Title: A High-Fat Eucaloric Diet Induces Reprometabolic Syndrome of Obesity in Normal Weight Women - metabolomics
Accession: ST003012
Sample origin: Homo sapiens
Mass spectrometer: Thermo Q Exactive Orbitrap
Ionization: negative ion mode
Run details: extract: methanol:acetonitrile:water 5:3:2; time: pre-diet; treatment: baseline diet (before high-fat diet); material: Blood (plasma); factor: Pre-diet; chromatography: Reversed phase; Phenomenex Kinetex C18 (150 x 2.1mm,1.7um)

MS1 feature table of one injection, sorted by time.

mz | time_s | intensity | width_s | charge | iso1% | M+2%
272.187 | 121 | 4.5e4 | 1 | - | - | -
135.044 | 121 | 4.2e4 | 6 | - | - | -
506.325 | 121 | 3.7e4 | 4 | - | - | -
211.127 | 121 | 1.1e5 | 10 | - | - | -
497.129 | 121 | 5.9e4 | 6 | - | - | -
371.226 | 121 | 5.6e4 | 16 | - | - | -
431.247 | 121 | 4.9e4 | 11 | - | - | -
257.133 | 121 | 4.4e4 | 8 | - | - | -
498.263 | 121 | 4.1e4 | 2 | - | - | -
646.335 | 121 | 9.6e4 | 5 | - | - | -
524.148 | 121 | 6.1e4 | 7 | - | - | -
305.180 | 121 | 5.0e4 | 9 | - | - | -
478.295 | 122 | 3.2e5 | 6 | 1 | 27 | -
262.976 | 122 | 4.9e4 | 9 | - | - | -
195.138 | 122 | 4.5e4 | 4 | - | - | -
281.176 | 122 | 4.4e4 | 7 | - | - | -
568.363 | 122 | 4.3e5 | 17 | - | - | -
209.118 | 122 | 2.2e5 | 11 | - | - | -
405.250 | 122 | 3.8e4 | 4 | - | - | -
297.047 | 122 | 2.2e5 | 2 | - | - | -
447.276 | 122 | 7.7e4 | 3 | - | - | -
313.121 | 122 | 5.6e4 | 2 | - | - | -
298.047 | 122 | 4.9e4 | 1 | - | - | -
295.228 | 122 | 3.4e4 | 2 | - | - | -
215.165 | 123 | 2.4e5 | 11 | - | - | -
125.096 | 123 | 7.7e4 | 3 | - | - | -
98.043 | 123 | 4.6e4 | 3 | - | - | -
153.091 | 123 | 2.3e5 | 4 | - | - | -
191.107 | 123 | 8.8e4 | 9 | - | - | -
291.160 | 123 | 6.5e4 | 4 | - | - | -
433.237 | 123 | 6.2e4 | 5 | - | - | -
248.961 | 123 | 6.0e4 | 9 | - | - | -
612.332 | 123 | 5.1e4 | 6 | - | - | -
319.195 | 123 | 5.0e4 | 8 | - | - | -
922.580 | 123 | 3.4e4 | 4 | - | - | -
229.144 | 123 | 3.3e4 | 2 | - | - | -
215.051 | 123 | 1.8e5 | 2 | - | - | -
437.291 | 123 | 1.4e5 | 3 | 1 | 35 | -
507.157 | 123 | 5.0e4 | 5 | - | - | -
852.577 | 124 | 2.9e5 | 22 | 1 | 48 | -
503.109 | 124 | 2.6e5 | 10 | - | - | -
451.307 | 124 | 2.1e5 | 3 | 1 | 31 | -
804.577 | 124 | 1.7e5 | 20 | - | - | -
446.140 | 124 | 5.6e4 | 11 | - | - | -
596.499 | 124 | 4.8e4 | 4 | - | - | -
505.106 | 124 | 4.7e4 | 7 | - | - | -
626.347 | 124 | 4.6e4 | 3 | - | - | -
300.102 | 124 | 4.5e4 | 5 | - | - | -
521.119 | 124 | 7.3e4 | 7 | - | - | -
445.193 | 124 | 6.4e4 | 3 | - | - | -
908.564 | 124 | 6.0e4 | 12 | - | - | -
806.590 | 124 | 4.7e4 | 3 | - | - | -
311.118 | 124 | 1.3e5 | 8 | - | - | -
299.187 | 124 | 7.7e4 | 5 | - | - | -
422.258 | 124 | 6.4e4 | 9 | - | - | -
158.975 | 124 | 4.3e4 | 5 | - | - | -
224.027 | 125 | 2.1e5 | 3 | - | - | -
583.382 | 125 | 2.0e5 | 14 | - | - | -
285.066 | 125 | 1.9e5 | 2 | - | - | -
431.177 | 125 | 1.8e5 | 3 | - | - | -
504.110 | 125 | 9.1e4 | 11 | - | - | -
552.332 | 125 | 7.5e4 | 8 | - | - | -
134.046 | 125 | 4.3e4 | 8 | - | - | -
286.203 | 125 | 1.4e5 | 3 | - | - | -
91.021 | 125 | 9.0e4 | 2 | - | - | -
226.181 | 125 | 6.5e4 | 3 | - | - | -
191.057 | 125 | 4.3e4 | 2 | - | - | -
179.057 | 125 | 4.0e4 | 3 | - | - | -
155.107 | 125 | 1.1e5 | 7 | - | - | -
448.167 | 125 | 7.0e4 | 6 | - | - | -
92.032 | 125 | 4.8e4 | 6 | - | - | -
197.191 | 125 | 4.4e4 | 4 | - | - | -
256.847 | 125 | 3.8e4 | 4 | - | - | -
271.192 | 126 | 1.2e5 | 4 | - | - | -
295.192 | 126 | 5.2e4 | 2 | - | - | -
225.149 | 126 | 4.1e4 | 3 | - | - | -
164.950 | 126 | 7.5e4 | 3 | - | - | -
319.177 | 126 | 4.7e4 | 5 | - | - | -
301.096 | 126 | 3.9e4 | 2 | - | - | -
419.152 | 126 | 4.1e5 | 11 | - | - | -
371.139 | 126 | 4.0e5 | 7 | 1 | 19 | -
417.268 | 126 | 3.7e5 | 10 | 1 | 25 | -
444.198 | 126 | 3.1e5 | 8 | - | - | -
566.347 | 126 | 3.0e5 | 9 | 1 | 27 | -
282.208 | 126 | 3.0e5 | 5 | 1 | 20 | -
167.107 | 126 | 2.5e5 | 3 | - | - | -
359.263 | 126 | 2.4e5 | 7 | 1 | 22 | -
421.149 | 126 | 1.7e5 | 11 | - | - | -
277.145 | 126 | 1.4e5 | 4 | - | - | -
365.183 | 126 | 1.1e5 | 8 | - | - | -
469.193 | 126 | 1.1e5 | 10 | - | - | -
407.284 | 126 | 1.0e5 | 10 | - | - | -
497.168 | 126 | 6.7e4 | 6 | - | - | -
538.316 | 126 | 6.4e4 | 6 | - | - | -
379.198 | 126 | 6.0e4 | 5 | - | - | -
223.134 | 126 | 5.8e4 | 9 | - | - | -
524.279 | 126 | 5.6e4 | 3 | - | - | -
284.195 | 126 | 4.7e4 | 3 | - | - | -
471.263 | 126 | 3.7e4 | 4 | - | - | -
116.933 | 126 | 3.5e4 | 3 | - | - | -
580.363 | 127 | 4.1e5 | 10 | 1 | 30 | -
435.279 | 127 | 1.0e5 | 12 | - | - | -
421.263 | 127 | 1.0e5 | 16 | - | - | -
239.165 | 127 | 9.2e4 | 7 | - | - | -
112.986 | 127 | 4.9e4 | 4 | - | - | -
102.018 | 127 | 4.1e4 | 4 | - | - | -
493.336 | 127 | 5.1e4 | 2 | - | - | -
193.123 | 128 | 3.5e5 | 3 | 1 | 15 | -
339.236 | 128 | 7.8e4 | 19 | - | - | -
353.184 | 128 | 7.4e4 | 8 | - | - | -
116.931 | 128 | 7.2e4 | 9 | - | - | -
455.277 | 128 | 6.2e4 | 3 | - | - | -
347.226 | 128 | 4.4e4 | 5 | - | - | -
468.192 | 128 | 3.7e5 | 10 | - | - | -
490.149 | 128 | 1.9e5 | 10 | - | - | -
205.123 | 128 | 9.3e4 | 2 | - | - | -
420.153 | 128 | 9.2e4 | 13 | - | - | -
333.210 | 128 | 7.9e4 | 8 | - | - | -
894.549 | 128 | 7.6e4 | 16 | - | - | -
501.111 | 128 | 6.7e4 | 18 | - | - | -
587.239 | 128 | 5.2e4 | 4 | - | - | -
866.593 | 128 | 3.8e5 | 24 | - | - | -
403.253 | 128 | 2.9e5 | 10 | 1 | 25 | -
842.585 | 128 | 2.5e5 | 23 | - | - | -
433.152 | 128 | 1.6e5 | 7 | - | - | -
357.247 | 128 | 1.3e5 | 15 | - | - | -
425.131 | 128 | 1.1e5 | 14 | - | - | -
844.609 | 128 | 1.0e5 | 24 | - | - | -
481.266 | 128 | 8.7e4 | 8 | - | - | -
491.145 | 128 | 8.5e4 | 11 | - | - | -
371.066 | 128 | 8.3e4 | 2 | - | - | -
367.199 | 128 | 8.0e4 | 7 | - | - | -
868.602 | 128 | 7.7e4 | 24 | - | - | -
467.208 | 128 | 5.7e4 | 7 | - | - | -
91.842 | 128 | 5.3e4 | 14 | - | - | -
158.975 | 128 | 5.0e4 | 5 | - | - | -
829.573 | 128 | 4.9e4 | 5 | - | - | -
119.034 | 129 | 4.1e5 | 33 | - | - | -
211.134 | 129 | 3.0e5 | 3 | - | - | -
229.181 | 129 | 2.9e5 | 7 | 1 | 14 | -
213.149 | 129 | 2.6e5 | 9 | - | - | -
451.307 | 129 | 7.1e4 | 2 | - | - | -
459.203 | 130 | 3.5e5 | 4 | 1 | 31 | -
285.207 | 130 | 2.6e5 | 3 | - | - | -
225.110 | 130 | 1.4e5 | 3 | - | - | -
487.419 | 130 | 1.1e5 | 2 | - | - | -
343.268 | 130 | 7.6e4 | 21 | - | - | -
535.407 | 130 | 5.4e4 | 3 | - | - | -
459.276 | 130 | 4.9e4 | 2 | - | - | -
126.030 | 130 | 4.6e4 | 2 | - | - | -
131.070 | 130 | 3.7e4 | 4 | - | - | -
474.222 | 130 | 1.8e5 | 4 | - | - | -
463.329 | 130 | 1.1e5 | 2 | - | - | -
448.167 | 130 | 9.4e4 | 5 | - | - | -
213.186 | 130 | 8.7e4 | 9 | - | - | -
371.244 | 130 | 8.4e4 | 2 | - | - | -
843.589 | 130 | 7.1e4 | 11 | - | - | -
297.207 | 130 | 5.8e4 | 3 | - | - | -
817.580 | 130 | 5.5e4 | 10 | - | - | -
450.297 | 130 | 4.9e4 | 2 | - | - | -
752.554 | 130 | 4.8e4 | 5 | - | - | -
792.579 | 130 | 2.1e5 | 24 | - | - | -
818.593 | 130 | 2.1e5 | 28 | 1 | 54 | -
867.596 | 130 | 2.1e5 | 26 | - | - | -
93.399 | 130 | 7.9e4 | 28 | - | - | -
802.561 | 130 | 6.8e4 | 20 | - | - | -
846.623 | 130 | 6.7e4 | 15 | - | - | -
871.692 | 130 | 5.7e4 | 4 | - | - | -
864.575 | 130 | 4.8e4 | 5 | - | - | -
241.181 | 131 | 2.3e5 | 8 | - | - | -
353.209 | 131 | 1.2e5 | 6 | - | - | -
505.160 | 131 | 1.2e5 | 7 | - | - | -
421.300 | 131 | 1.1e5 | 13 | - | - | -
116.931 | 131 | 7.8e4 | 4 | - | - | -
445.369 | 131 | 7.1e4 | 8 | - | - | -
327.218 | 131 | 6.5e4 | 11 | - | - | -
329.234 | 131 | 5.7e4 | 4 | - | - | -
598.371 | 131 | 5.3e4 | 4 | - | - | -
225.149 | 131 | 1.1e5 | 4 | - | - | -
411.385 | 131 | 8.8e4 | 6 | - | - | -
717.528 | 131 | 7.7e4 | 22 | - | - | -
445.193 | 131 | 6.2e4 | 4 | - | - | -
169.061 | 131 | 4.2e4 | 6 | - | - | -
183.067 | 131 | 2.7e5 | 2 | - | - | -
142.040 | 131 | 2.7e5 | 3 | - | - | -
504.164 | 131 | 2.2e5 | 9 | - | - | -
214.110 | 131 | 1.1e5 | 4 | - | - | -
158.054 | 131 | 1.1e5 | 5 | - | - | -
175.098 | 131 | 1.1e5 | 5 | - | - | -
110.071 | 131 | 9.7e4 | 3 | - | - | -
278.116 | 131 | 9.5e4 | 2 | - | - | -
251.105 | 131 | 9.4e4 | 5 | - | - | -
106.036 | 131 | 9.3e4 | 5 | - | - | -
129.975 | 131 | 8.5e4 | 21 | - | - | -
129.045 | 131 | 8.3e4 | 4 | - | - | -
176.057 | 131 | 8.0e4 | 5 | - | - | -
137.071 | 131 | 7.7e4 | 6 | - | - | -
131.060 | 131 | 7.6e4 | 5 | - | - | -
158.035 | 131 | 7.2e4 | 3 | - | - | -
199.062 | 131 | 7.0e4 | 4 | - | - | -
